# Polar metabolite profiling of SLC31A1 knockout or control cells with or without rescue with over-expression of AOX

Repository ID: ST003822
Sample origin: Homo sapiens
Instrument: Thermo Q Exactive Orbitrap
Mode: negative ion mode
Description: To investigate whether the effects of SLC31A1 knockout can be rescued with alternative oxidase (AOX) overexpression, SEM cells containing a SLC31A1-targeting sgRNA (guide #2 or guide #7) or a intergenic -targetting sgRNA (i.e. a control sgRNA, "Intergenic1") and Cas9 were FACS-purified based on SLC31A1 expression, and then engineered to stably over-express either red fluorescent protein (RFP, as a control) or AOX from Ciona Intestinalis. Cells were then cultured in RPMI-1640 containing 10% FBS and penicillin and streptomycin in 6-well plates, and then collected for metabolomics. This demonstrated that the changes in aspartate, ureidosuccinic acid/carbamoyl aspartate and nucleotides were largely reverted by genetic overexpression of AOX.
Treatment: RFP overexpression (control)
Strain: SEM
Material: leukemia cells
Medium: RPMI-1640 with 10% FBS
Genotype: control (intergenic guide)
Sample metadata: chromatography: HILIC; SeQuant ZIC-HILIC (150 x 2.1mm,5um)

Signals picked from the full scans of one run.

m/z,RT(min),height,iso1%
89.024,0.12,3.1e5,-
121.030,0.20,2.9e5,-
80.965,0.34,4.5e5,-
128.035,0.34,4.0e5,-
121.030,0.34,3.1e5,-
89.025,0.36,3.7e5,-
91.022,0.36,3.7e5,4
129.019,0.36,3.4e5,-
145.015,0.36,3.0e5,-
128.035,0.65,3.7e5,-
145.014,0.67,2.8e5,-
121.030,0.70,3.2e5,-
80.965,0.77,4.6e5,-
121.030,0.79,3.3e5,-
89.024,0.79,3.2e5,-
80.965,0.98,4.8e5,-
129.020,0.98,3.5e5,-
128.035,0.98,3.5e5,-
80.965,1.08,5.0e5,-
117.019,1.08,2.8e5,-
121.030,1.11,3.3e5,-
76.970,1.40,2.9e5,-
819.523,1.45,2.3e5,45
865.510,1.45,2.1e5,54
867.525,1.45,1.5e5,53
869.538,1.45,7.4e4,-
747.522,1.48,4.5e5,-
773.541,1.48,1.4e5,-
821.538,1.48,1.3e5,50
534.303,1.48,1.3e5,-
465.306,1.48,8.1e4,-
485.310,1.49,1.1e5,-
788.552,1.50,1.4e6,50
883.542,1.50,8.1e5,46
834.534,1.50,4.9e5,73
836.552,1.50,4.7e5,56
810.535,1.50,4.2e5,56
760.520,1.50,4.1e5,50
861.558,1.50,3.6e5,-
812.549,1.50,3.5e5,-
838.568,1.50,2.6e5,54
863.572,1.50,2.3e5,-
857.526,1.50,2.1e5,-
787.539,1.50,1.9e5,-
98.398,1.50,1.6e5,-
911.571,1.50,1.5e5,44
945.362,1.50,1.3e5,-
913.586,1.50,1.3e5,-
393.770,1.50,1.2e5,-
909.555,1.50,1.2e5,-
814.565,1.50,9.4e4,-
859.541,1.50,9.1e4,75
833.523,1.50,8.5e4,-
654.306,1.52,1.4e6,31
484.306,1.52,4.1e5,-
339.201,1.52,4.0e5,22
626.275,1.52,2.7e5,34
282.281,1.52,1.5e5,-
434.310,1.52,1.4e5,-
463.265,1.52,1.2e5,-
697.297,1.52,9.4e4,-
473.284,1.52,7.4e4,-
284.260,1.53,7.7e5,18
297.154,1.53,7.6e5,-
748.534,1.53,4.9e5,33
786.535,1.53,4.8e5,-
265.148,1.53,3.3e5,-
723.521,1.53,2.5e5,-
790.555,1.53,2.5e5,35
328.287,1.53,2.3e5,-
862.561,1.53,1.9e5,-
774.546,1.53,1.6e5,-
746.516,1.53,1.5e5,-
775.556,1.53,1.4e5,-
298.943,1.53,1.3e5,-
864.576,1.53,1.2e5,-
313.295,1.53,1.1e5,-
776.562,1.53,1.1e5,-
394.271,1.53,1.1e5,-
282.252,1.53,1.0e5,-
668.285,1.53,6.8e4,-
349.009,1.55,1.5e6,19
766.547,1.55,8.8e5,57
764.530,1.55,6.7e5,41
312.291,1.55,6.0e5,-
722.517,1.55,5.9e5,-
248.080,1.55,3.7e5,-
455.972,1.55,3.5e5,-
447.136,1.55,3.4e5,-
751.555,1.55,3.0e5,-
168.966,1.55,2.8e5,-
383.000,1.55,1.9e5,-
738.512,1.55,1.8e5,-
716.527,1.55,1.7e5,-
298.157,1.55,1.7e5,-
743.546,1.55,1.7e5,-
334.002,1.55,1.7e5,-
889.581,1.55,1.6e5,-
94.115,1.55,1.6e5,-
363.978,1.55,1.6e5,-
